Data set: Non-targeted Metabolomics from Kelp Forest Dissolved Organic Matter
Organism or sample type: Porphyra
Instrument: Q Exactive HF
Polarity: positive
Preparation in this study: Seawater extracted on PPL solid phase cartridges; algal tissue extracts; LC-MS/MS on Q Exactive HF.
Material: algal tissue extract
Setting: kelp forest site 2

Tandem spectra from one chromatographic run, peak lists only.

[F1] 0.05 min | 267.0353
(73.0474, 100.0) / (91.0578, 90.3) / (114.0745, 3.8) / (211.0274, 6.6) / (225.0420, 7.4) / (227.0221, 12.2) / (229.0015, 37.9) / (240.9471, 4.6) / (247.0125, 6.2) / (248.9889, 5.5) / (251.0054, 9.6) / (252.9832, 27.6) / (265.0196, 25.5) / (267.0352, 22.0)

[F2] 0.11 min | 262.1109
(73.0474, 47.9) / (91.0578, 59.5) / (106.8592, 4.3) / (221.0842, 9.5) / (224.2376, 4.2) / (224.2598, 5.4) / (239.0950, 100.0)

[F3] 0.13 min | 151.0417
(67.0547, 33.8) / (73.0474, 50.4) / (75.0266, 36.7) / (81.0702, 57.1) / (93.0548, 32.7) / (95.0495, 32.9) / (95.0861, 100.0) / (100.9359, 57.1) / (105.0704, 63.7) / (109.0651, 58.2) / (109.1012, 43.5) / (116.0301, 30.1) / (151.0413, 82.7)

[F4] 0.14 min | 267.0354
(61.0111, 3.5) / (73.0474, 100.0) / (75.0267, 3.4) / (91.0578, 96.0) / (114.0736, 3.8) / (192.9825, 3.1) / (211.0260, 5.8) / (225.0424, 5.8) / (227.0223, 10.7) / (229.0016, 37.9) / (247.0119, 7.2) / (248.9890, 5.9) / (251.0043, 7.7) / (252.9831, 28.2) / (265.0197, 22.0) / (267.0350, 21.3)

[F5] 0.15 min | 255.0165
(73.0474, 65.6) / (91.0579, 100.0) / (153.8883, 24.4) / (224.2481, 27.3) / (227.0395, 24.8)

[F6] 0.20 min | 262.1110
(73.0432, 6.0) / (73.0474, 45.5) / (91.0579, 56.9) / (108.1478, 3.3) / (169.0363, 3.8) / (221.0848, 14.1) / (239.0950, 100.0)

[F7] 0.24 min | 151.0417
(67.0548, 41.8) / (73.0472, 32.0) / (75.0442, 30.6) / (77.0239, 31.0) / (81.0703, 55.5) / (91.0580, 32.9) / (93.0546, 39.0) / (95.0496, 37.7) / (95.0856, 54.0) / (100.9360, 43.3) / (105.0706, 38.2) / (107.0854, 23.0) / (109.0652, 40.0) / (109.1019, 30.1) / (123.0807, 31.7) / (151.0417, 100.0)

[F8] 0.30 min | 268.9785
(88.3817, 3.3) / (97.4203, 4.1) / (101.0531, 3.3) / (105.4816, 3.3) / (197.5891, 3.4) / (224.2540, 5.2) / (268.9781, 100.0)

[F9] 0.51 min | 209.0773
(140.0560, 7.2) / (158.0663, 56.1) / (162.9938, 9.6) / (168.0507, 7.2) / (176.0769, 31.1) / (186.0611, 100.0) / (204.0717, 22.6) / (209.0776, 6.8)

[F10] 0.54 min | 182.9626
(98.9783, 8.0) / (116.9886, 18.1) / (126.9725, 3.3) / (134.9990, 55.9) / (144.9833, 13.3) / (153.0095, 34.5) / (160.0465, 3.0) / (160.0812, 3.1) / (162.9938, 100.0) / (172.9781, 9.5)

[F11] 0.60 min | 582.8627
(69.1002, 3.1) / (96.9223, 30.4) / (198.9732, 4.0) / (212.9916, 100.0) / (217.0016, 20.2) / (303.3434, 5.0) / (311.0648, 5.4) / (489.0539, 4.1)

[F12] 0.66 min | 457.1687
(96.9219, 4.4) / (164.9202, 4.0) / (184.0904, 100.0) / (185.0979, 14.4) / (192.9546, 4.0) / (199.1122, 3.9) / (240.0217, 5.6) / (267.0325, 3.1) / (277.0891, 4.6) / (310.1152, 22.7) / (326.1083, 12.8)

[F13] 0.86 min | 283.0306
(70.0307, 4.3) / (89.0603, 6.1) / (153.9249, 4.2) / (218.2024, 23.7) / (266.9996, 16.1) / (268.9785, 100.0) / (273.7331, 4.4) / (283.0283, 4.9)

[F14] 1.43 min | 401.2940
(74.0970, 100.0) / (111.0006, 3.7) / (183.1622, 12.4) / (191.7860, 3.7) / (218.1709, 6.3) / (218.1962, 14.2) / (248.9622, 3.8) / (303.3256, 6.2) / (339.7202, 4.6)

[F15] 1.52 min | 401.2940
(51.9253, 3.8) / (63.0250, 4.0) / (66.9446, 4.9) / (74.0971, 100.0) / (147.1865, 5.3) / (150.8417, 4.1) / (182.0416, 3.9) / (183.1623, 11.9) / (218.1899, 19.4) / (303.3240, 5.9) / (371.8770, 4.8)

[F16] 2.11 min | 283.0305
(89.0602, 100.0) / (99.8916, 8.0) / (104.9614, 7.0) / (120.1580, 6.8) / (133.0858, 16.8) / (150.0161, 7.4) / (187.9004, 7.6) / (218.7619, 8.7) / (266.9981, 14.8) / (268.9777, 70.4)

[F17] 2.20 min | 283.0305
(58.9890, 7.4) / (89.0602, 43.2) / (133.0856, 15.2) / (266.9975, 12.1) / (268.9780, 100.0)

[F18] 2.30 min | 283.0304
(89.0602, 45.4) / (224.2626, 12.7) / (266.9987, 20.8) / (268.9782, 100.0)

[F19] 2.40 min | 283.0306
(58.0135, 10.6) / (58.0207, 8.9) / (89.0604, 52.7) / (150.8371, 9.9) / (228.9657, 11.5) / (266.9998, 22.5) / (268.9774, 100.0)

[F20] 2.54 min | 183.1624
(56.9429, 3.2) / (57.0707, 6.7) / (72.9377, 7.4) / (74.0970, 100.0) / (102.9488, 5.3) / (105.0335, 3.6) / (113.9641, 29.5) / (131.9742, 17.4) / (132.9594, 3.8) / (140.9827, 5.4) / (155.9756, 16.4) / (159.9696, 8.6) / (177.9562, 6.5)

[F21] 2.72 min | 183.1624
(56.9430, 5.3) / (57.0706, 8.2) / (72.9378, 7.3) / (74.0970, 100.0) / (90.9480, 4.0) / (95.0862, 4.4) / (102.9481, 4.6) / (113.9639, 33.9) / (114.9489, 4.6) / (116.9667, 5.4) / (131.9745, 18.4) / (132.9595, 4.2) / (140.9834, 4.6) / (141.9581, 5.9) / (155.9752, 13.0) / (159.9461, 5.1) / (159.9693, 11.5) / (177.9559, 5.6)

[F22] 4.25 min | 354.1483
(127.0327, 5.8) / (144.1844, 3.8) / (223.8941, 5.9) / (251.0849, 100.0) / (310.1213, 4.8) / (310.1583, 52.9) / (323.3032, 4.8) / (354.1493, 11.7)

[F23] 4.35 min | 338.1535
(51.9324, 5.5) / (61.0295, 6.1) / (173.0861, 7.3) / (207.0952, 12.7) / (224.2769, 8.0) / (235.0901, 100.0) / (294.1628, 47.2) / (338.1520, 10.2)

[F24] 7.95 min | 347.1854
(186.1035, 18.1) / (187.0755, 95.7) / (199.0733, 7.9) / (219.1017, 71.6) / (269.1538, 19.7) / (301.1777, 6.6) / (303.3323, 5.7) / (315.1595, 100.0) / (319.0068, 5.7) / (329.1752, 14.7) / (347.1841, 67.2)

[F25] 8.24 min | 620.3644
(57.0706, 13.5) / (70.0434, 3.4) / (74.0970, 100.0) / (217.0852, 21.5) / (261.9574, 3.8) / (303.3290, 7.6)

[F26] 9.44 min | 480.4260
(57.0706, 10.8) / (67.9403, 4.7) / (74.0970, 100.0) / (131.1251, 4.9) / (150.0428, 5.4) / (218.8387, 18.2) / (284.9635, 6.4)

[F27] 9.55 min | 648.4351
(57.0707, 9.5) / (58.0220, 3.8) / (74.0971, 100.0) / (216.9923, 12.0) / (217.0177, 21.4) / (303.3348, 7.6) / (338.2508, 5.6)

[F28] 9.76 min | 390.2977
(74.0970, 19.0) / (106.0164, 3.6) / (205.1775, 3.8) / (303.3145, 4.4) / (390.2987, 100.0)

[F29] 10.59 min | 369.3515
(67.0550, 25.2) / (69.0705, 30.5) / (81.0705, 70.3) / (83.0862, 39.1) / (93.0703, 24.5) / (95.0861, 72.4) / (105.0702, 23.8) / (107.0858, 33.1) / (109.1015, 68.1) / (121.1014, 29.0) / (123.1168, 30.3) / (133.1013, 30.2) / (135.1170, 62.6) / (147.1169, 100.0) / (149.1324, 32.4) / (161.1325, 84.0) / (175.1485, 36.1) / (369.3505, 89.5)

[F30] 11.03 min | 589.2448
(74.0970, 22.6) / (100.0098, 3.6) / (202.8326, 3.8) / (254.1355, 3.7) / (262.1895, 3.8) / (301.3588, 3.9) / (308.2949, 14.3) / (442.2159, 4.3) / (457.1965, 3.7) / (471.2208, 7.1) / (483.2184, 4.4) / (485.2345, 22.4) / (512.7736, 4.3) / (529.2237, 22.0) / (530.2292, 9.3) / (589.2441, 100.0)

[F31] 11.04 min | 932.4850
(74.0971, 24.9) / (216.9737, 15.8) / (303.3376, 4.8) / (494.1538, 50.8) / (506.1169, 8.2) / (520.1328, 86.2) / (521.0535, 5.4) / (521.1357, 52.4) / (522.1452, 5.7) / (537.1696, 4.8) / (578.1458, 4.3) / (592.1466, 5.3) / (593.1570, 14.0) / (594.1690, 100.0) / (621.1539, 9.8) / (653.1818, 55.7) / (654.1841, 28.8) / (932.4786, 22.7)

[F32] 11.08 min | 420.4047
(57.0709, 11.5) / (68.9813, 4.0) / (71.0864, 7.4) / (74.0970, 100.0) / (149.0240, 6.2) / (219.0107, 11.0) / (284.2564, 3.3)

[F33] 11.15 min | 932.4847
(66.0174, 4.0) / (74.0971, 13.4) / (492.1012, 4.4) / (494.1534, 44.8) / (506.1168, 5.5) / (520.1319, 88.5) / (521.1351, 62.0) / (534.1462, 4.9) / (537.1647, 5.3) / (578.1531, 5.3) / (579.1393, 4.1) / (593.1564, 15.0) / (594.1679, 100.0) / (621.1511, 5.9) / (653.0618, 5.2) / (653.1817, 57.0) / (654.1852, 33.3) / (932.4780, 19.5)

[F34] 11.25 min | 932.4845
(74.0970, 81.2) / (98.8718, 4.5) / (169.1106, 4.3) / (174.8247, 4.4) / (494.1518, 47.1) / (506.1200, 5.4) / (520.1317, 94.4) / (521.1357, 61.1) / (522.1404, 4.4) / (537.1683, 8.4) / (579.1329, 7.5) / (592.1514, 5.6) / (593.1569, 12.8) / (594.1677, 100.0) / (621.1555, 7.6) / (653.1813, 64.3) / (654.1833, 30.1) / (932.4796, 20.4)

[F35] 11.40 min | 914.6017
(74.0970, 100.0) / (218.2098, 5.3) / (260.2265, 5.0) / (303.3286, 11.6) / (835.3517, 5.7)

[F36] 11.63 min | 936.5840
(74.0968, 7.9) / (90.0103, 4.4) / (109.0173, 5.1) / (189.9648, 5.1) / (303.3279, 12.2) / (313.2720, 6.1) / (325.2124, 6.8) / (353.2651, 10.9) / (399.2502, 18.0) / (597.1735, 4.9) / (637.3699, 8.6) / (637.4800, 100.0) / (646.6014, 5.6)

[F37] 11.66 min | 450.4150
(57.0707, 8.7) / (74.0970, 100.0) / (110.0703, 4.8) / (128.9584, 4.1) / (140.8593, 4.3) / (217.0625, 11.7) / (217.0889, 13.9) / (271.9886, 4.5) / (272.0786, 4.5)

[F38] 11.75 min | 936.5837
(117.1167, 7.0) / (201.0606, 5.2) / (313.2740, 7.5) / (329.1966, 5.8) / (399.2485, 16.2) / (637.4807, 100.0) / (877.1555, 6.4)

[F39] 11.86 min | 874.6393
(74.0970, 100.0) / (461.2266, 4.0) / (462.2320, 3.6) / (534.2578, 10.6) / (535.2607, 16.4) / (536.2638, 9.7) / (593.2719, 4.1) / (594.2765, 13.2) / (595.2803, 20.2) / (596.2845, 11.5)

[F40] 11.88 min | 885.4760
(168.9548, 2.3) / (182.9690, 2.4) / (198.9649, 4.4) / (228.9739, 2.4) / (270.9858, 22.0) / (286.9826, 2.4) / (288.9958, 4.8) / (301.2105, 4.1) / (303.3372, 4.4) / (329.0273, 31.5) / (347.1959, 8.2) / (547.2342, 15.2) / (583.2521, 66.8) / (584.4130, 2.3) / (606.2463, 3.0) / (607.2554, 14.8) / (629.2354, 27.4) / (885.4755, 100.0)

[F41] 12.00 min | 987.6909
(74.0970, 100.0) / (97.8644, 4.6) / (99.1331, 4.7) / (112.0015, 4.6) / (128.0058, 4.9) / (202.0062, 4.4) / (303.3175, 14.0) / (303.3510, 5.2) / (407.8883, 6.2) / (545.3076, 5.6) / (683.3751, 6.8) / (685.3683, 6.3)

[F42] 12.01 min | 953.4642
(149.9705, 4.2) / (217.7829, 9.7) / (217.8086, 13.3) / (270.9846, 14.6) / (329.0278, 23.4) / (347.1956, 6.7) / (368.7430, 4.2) / (481.3147, 4.6) / (583.2501, 55.2) / (629.2358, 27.1) / (885.4775, 100.0)

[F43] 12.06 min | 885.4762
(182.9704, 2.8) / (198.9646, 4.8) / (228.9756, 2.7) / (270.9857, 21.6) / (286.9811, 3.5) / (288.9960, 5.2) / (301.2124, 4.6) / (329.0275, 35.5) / (347.1954, 9.9) / (547.2336, 6.4) / (583.2520, 75.1) / (607.2543, 6.4) / (629.2369, 31.0) / (885.4766, 100.0)

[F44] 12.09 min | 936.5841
(74.0971, 4.7) / (138.8433, 3.2) / (201.0310, 3.8) / (251.1323, 3.9) / (303.3306, 12.6) / (313.2718, 7.4) / (325.2141, 6.8) / (329.8398, 3.6) / (399.2506, 12.9) / (441.7941, 3.7) / (615.3855, 4.2) / (637.4808, 100.0) / (687.2910, 3.9)

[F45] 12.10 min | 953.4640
(228.9772, 3.0) / (270.9858, 11.9) / (301.2118, 4.2) / (303.3350, 7.0) / (329.0281, 16.0) / (345.0231, 3.2) / (347.1931, 4.0) / (583.2510, 52.9) / (583.3469, 5.1) / (629.2382, 18.6) / (885.4764, 100.0)

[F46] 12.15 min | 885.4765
(74.0972, 2.0) / (198.9654, 5.1) / (228.9756, 2.4) / (270.9857, 19.8) / (286.9812, 2.9) / (288.9955, 5.1) / (301.2107, 4.6) / (329.0276, 32.6) / (347.1956, 9.6) / (547.2360, 2.0) / (583.2521, 63.8) / (607.2559, 2.2) / (629.2365, 28.1) / (885.4764, 100.0)

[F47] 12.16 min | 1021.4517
(74.0967, 4.4) / (117.0515, 3.8) / (117.9456, 3.8) / (147.1521, 3.9) / (148.9249, 5.2) / (151.9016, 4.0) / (182.9546, 3.7) / (199.2268, 4.2) / (270.9854, 11.0) / (300.2606, 4.0) / (329.0266, 15.9) / (345.0222, 11.4) / (347.1926, 4.1) / (363.1272, 4.4) / (409.8957, 3.9) / (583.2504, 42.1) / (629.2365, 18.1) / (885.4759, 100.0)

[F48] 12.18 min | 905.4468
(126.0886, 4.8) / (198.9641, 5.8) / (228.9746, 6.5) / (270.9851, 26.6) / (303.3381, 11.6) / (321.1812, 6.0) / (329.0276, 42.8) / (347.1955, 9.3) / (377.0766, 4.5) / (527.3005, 5.5) / (583.2484, 5.6) / (603.2210, 68.2) / (629.2344, 33.4) / (837.4728, 27.0) / (905.4458, 100.0)

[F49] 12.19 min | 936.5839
(74.0970, 10.1) / (234.9296, 4.2) / (303.3190, 13.8) / (325.2123, 7.0) / (394.2518, 4.3) / (399.2498, 10.2) / (637.4800, 100.0)

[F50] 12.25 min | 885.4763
(74.0968, 3.5) / (168.9547, 2.3) / (198.9642, 4.9) / (228.9763, 2.7) / (270.9858, 22.6) / (286.9817, 3.0) / (288.9970, 5.3) / (301.2111, 4.6) / (303.3333, 2.3) / (329.0273, 34.5) / (347.1954, 8.4) / (583.2520, 70.5) / (629.2365, 31.5) / (659.4537, 4.1) / (885.4766, 100.0)

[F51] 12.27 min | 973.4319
(74.0974, 4.2) / (102.0912, 6.7) / (122.1326, 4.7) / (216.9950, 22.5) / (270.9846, 14.5) / (303.3298, 11.3) / (321.1806, 5.5) / (329.0283, 25.8) / (347.1944, 5.9) / (603.2228, 47.8) / (629.2382, 28.4) / (837.4694, 7.5) / (905.2384, 7.0) / (905.4435, 100.0)

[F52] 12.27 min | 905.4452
(67.0231, 2.0) / (168.9544, 2.9) / (198.9656, 6.1) / (223.8108, 2.3) / (228.9750, 2.7) / (270.9861, 26.8) / (286.9820, 3.8) / (288.9973, 6.0) / (321.1799, 7.8) / (329.0278, 37.0) / (347.1969, 9.8) / (501.2857, 2.1) / (603.2204, 64.2) / (629.2356, 37.2) / (837.4756, 6.5) / (905.4457, 100.0)

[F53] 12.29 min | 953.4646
(224.7406, 3.5) / (270.9858, 18.4) / (303.3423, 6.4) / (329.0282, 26.6) / (347.1950, 6.9) / (373.1214, 3.5) / (525.3335, 3.0) / (583.1548, 4.7) / (583.2509, 57.7) / (629.2360, 22.3) / (706.9092, 3.6) / (885.4769, 100.0)

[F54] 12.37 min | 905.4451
(62.9825, 2.3) / (67.0231, 3.0) / (74.0969, 2.2) / (168.9537, 2.3) / (198.9654, 6.8) / (223.8082, 3.1) / (228.9776, 2.3) / (270.9857, 25.7) / (286.9810, 3.5) / (288.9966, 7.4) / (321.1803, 7.2) / (329.0276, 44.3) / (347.1947, 9.9) / (527.3029, 2.1) / (603.2214, 69.0) / (629.2358, 37.0) / (837.4782, 4.1) / (905.4460, 100.0)

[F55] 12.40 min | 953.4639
(270.9855, 13.1) / (288.9959, 3.9) / (329.0277, 23.0) / (347.1960, 5.7) / (583.2513, 58.0) / (629.2343, 25.4) / (787.1349, 3.5) / (885.4771, 100.0)

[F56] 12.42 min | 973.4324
(270.9854, 13.9) / (286.9799, 3.4) / (321.1789, 4.2) / (329.0279, 26.7) / (347.1945, 6.3) / (603.2210, 42.2) / (629.2374, 24.7) / (837.4727, 7.2) / (905.4453, 100.0)

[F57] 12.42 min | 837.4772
(74.0972, 5.8) / (95.0693, 3.8) / (132.8616, 3.4) / (173.7998, 3.4) / (184.0737, 7.1) / (198.9638, 4.4) / (270.9849, 17.0) / (299.1963, 6.0) / (329.0280, 28.9) / (555.2175, 11.7) / (581.2350, 25.5) / (583.2529, 39.3) / (609.2661, 9.6) / (652.3439, 4.0) / (678.3293, 4.4) / (837.4755, 100.0)

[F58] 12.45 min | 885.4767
(198.9648, 4.3) / (228.9758, 2.1) / (270.9859, 18.5) / (286.9801, 3.0) / (288.9954, 4.8) / (301.2114, 4.4) / (329.0276, 28.7) / (347.1965, 8.7) / (583.2521, 63.4) / (629.2370, 27.5) / (657.4520, 2.0) / (659.4553, 5.4) / (885.4771, 100.0)

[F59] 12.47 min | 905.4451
(67.0228, 2.4) / (125.9362, 2.3) / (168.9542, 2.8) / (182.9699, 2.6) / (198.9647, 6.4) / (228.9752, 3.3) / (270.9858, 27.7) / (286.9825, 5.1) / (288.9965, 6.7) / (321.1806, 6.9) / (329.0277, 41.4) / (347.1967, 8.6) / (527.3009, 2.1) / (583.2531, 2.8) / (603.2209, 62.7) / (629.2364, 39.4) / (837.4714, 6.6) / (905.4454, 100.0)

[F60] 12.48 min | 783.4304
(86.0971, 4.4) / (87.0459, 3.5) / (125.0002, 3.1) / (184.0735, 33.2) / (185.0770, 4.7) / (198.9644, 5.2) / (265.3055, 3.5) / (270.9859, 17.8) / (273.1808, 5.2) / (288.9976, 4.9) / (303.3144, 5.7) / (303.3479, 3.3) / (329.0286, 23.0) / (527.1874, 6.5) / (555.2203, 71.8) / (555.3129, 4.9) / (583.2510, 8.3) / (783.4293, 100.0)
